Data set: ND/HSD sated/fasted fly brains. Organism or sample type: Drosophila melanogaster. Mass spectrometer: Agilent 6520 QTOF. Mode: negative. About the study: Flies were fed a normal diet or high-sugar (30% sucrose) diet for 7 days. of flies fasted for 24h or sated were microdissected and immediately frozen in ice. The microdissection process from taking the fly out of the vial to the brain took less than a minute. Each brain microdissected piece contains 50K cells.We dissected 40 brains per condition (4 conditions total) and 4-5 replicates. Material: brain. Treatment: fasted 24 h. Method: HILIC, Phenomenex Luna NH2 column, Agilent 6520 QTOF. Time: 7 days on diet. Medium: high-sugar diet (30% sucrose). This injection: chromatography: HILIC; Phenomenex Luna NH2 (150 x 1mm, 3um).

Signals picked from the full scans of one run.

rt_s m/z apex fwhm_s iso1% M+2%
1759 371.866 8.0e2 27 - -
1760 152.932 9.6e2 54 - -
1760 209.069 8.5e2 36 - -
1760 209.934 8.4e2 18 - -
1760 313.906 7.7e2 16 - -
1760 372.868 7.7e2 7 - -
1760 537.807 6.9e2 20 - -
1761 379.908 7.6e2 56 - -
1762 272.880 6.4e2 10 - -
1763 138.935 8.8e2 9 - -
1763 98.953 8.6e2 27 - -
1764 710.472 1.6e3 87 - -
1764 490.800 1.0e3 35 - -
1764 797.955 7.2e2 65 - -
1764 141.017 6.4e2 33 - -
1765 596.802 9.0e2 11 - -
1765 276.933 7.8e2 8 - -
1766 150.937 9.6e2 17 - -
1767 265.147 9.3e2 65 - -
1767 233.044 9.1e2 22 - -
1767 260.922 8.5e2 14 - -
1767 810.463 8.0e2 17 - -
1767 432.828 7.5e2 13 - -
1769 639.777 8.1e2 14 - -
1769 595.786 6.7e2 6 - -
1770 413.861 1.3e3 12 - -
1771 176.927 1.0e3 6 - -
1771 212.915 8.4e2 61 - -
1771 254.906 6.7e2 11 - -
1772 358.879 9.8e2 47 - -
1772 247.049 7.4e2 6 - -
1772 168.964 7.2e2 5 - -
1773 143.108 1.5e3 143 - -
1773 417.075 9.9e2 18 28 -
1773 1042.047 8.8e2 19 - -
1774 413.875 1.4e3 17 - -
1774 260.920 9.4e2 44 - -
1774 332.905 8.4e2 11 - -
1774 724.986 6.9e2 9 - -
1774 129.092 6.8e2 80 - -
1775 314.896 7.9e2 5 - -
1776 442.870 7.9e2 55 - -
1776 434.097 7.5e2 19 - -
1777 173.074 8.5e2 5 - -
1777 596.808 8.1e2 42 - -
1778 353.857 8.3e2 84 - -
1778 209.934 7.0e2 38 - -
1778 272.882 6.5e2 16 - -
1779 176.930 7.8e2 11 - -
1780 138.938 7.9e2 75 - -
1781 114.926 1.2e3 51 - -
1781 612.785 9.5e2 29 - -
1781 233.046 8.7e2 19 - -
1781 622.818 7.0e2 33 - -
1782 193.055 9.2e2 76 - -
1782 722.473 7.2e2 49 - -
1782 212.918 6.4e2 12 - -
1783 710.973 1.3e3 158 - -
1783 371.872 7.5e2 6 - -
1783 655.793 6.6e2 60 - -
1784 364.891 9.7e2 50 - -
1785 150.936 1.5e3 43 - -
1785 285.048 1.4e3 79 - -
1785 416.872 1.3e3 79 26 -
1785 247.047 6.8e2 12 - -
1786 165.020 1.7e3 30 - -
1786 115.077 9.5e2 114 - -
1786 478.836 6.5e2 27 - -
1787 208.069 1.7e3 97 - -
1787 958.971 6.7e2 53 - -
1788 235.181 1.4e3 6 - -
1789 358.880 1.0e3 50 - -
1789 199.170 7.6e2 47 - -
1789 595.782 7.0e2 13 - -
1790 656.793 1.2e3 50 - -
1790 810.460 8.4e2 22 - -
1790 176.930 8.3e2 16 - -
1790 313.906 7.4e2 25 - -
1791 171.138 1.6e3 58 - -
1791 691.979 1.4e3 12 - -
1791 533.812 1.3e3 49 - -
1791 287.911 9.6e2 33 - -
1791 120.039 9.2e2 57 - -
1791 797.457 6.9e2 20 - -
1791 807.990 6.5e2 31 - -
1792 455.836 1.4e3 39 - -
1792 254.908 7.6e2 33 - -
1792 537.805 7.2e2 17 - -
1792 276.931 6.7e2 17 - -
1793 577.820 1.4e3 74 - -
1793 639.783 6.5e2 53 - -
1794 234.922 2.0e3 37 - -
1794 413.875 1.1e3 25 - -
1794 272.880 7.5e2 41 - -
1796 477.841 1.2e3 59 - -
1796 682.791 7.8e2 72 - -
1797 196.904 1.3e3 45 - -
1797 724.482 1.0e3 12 63 -
1798 209.068 7.4e2 17 - -
1798 516.805 6.7e2 10 - -
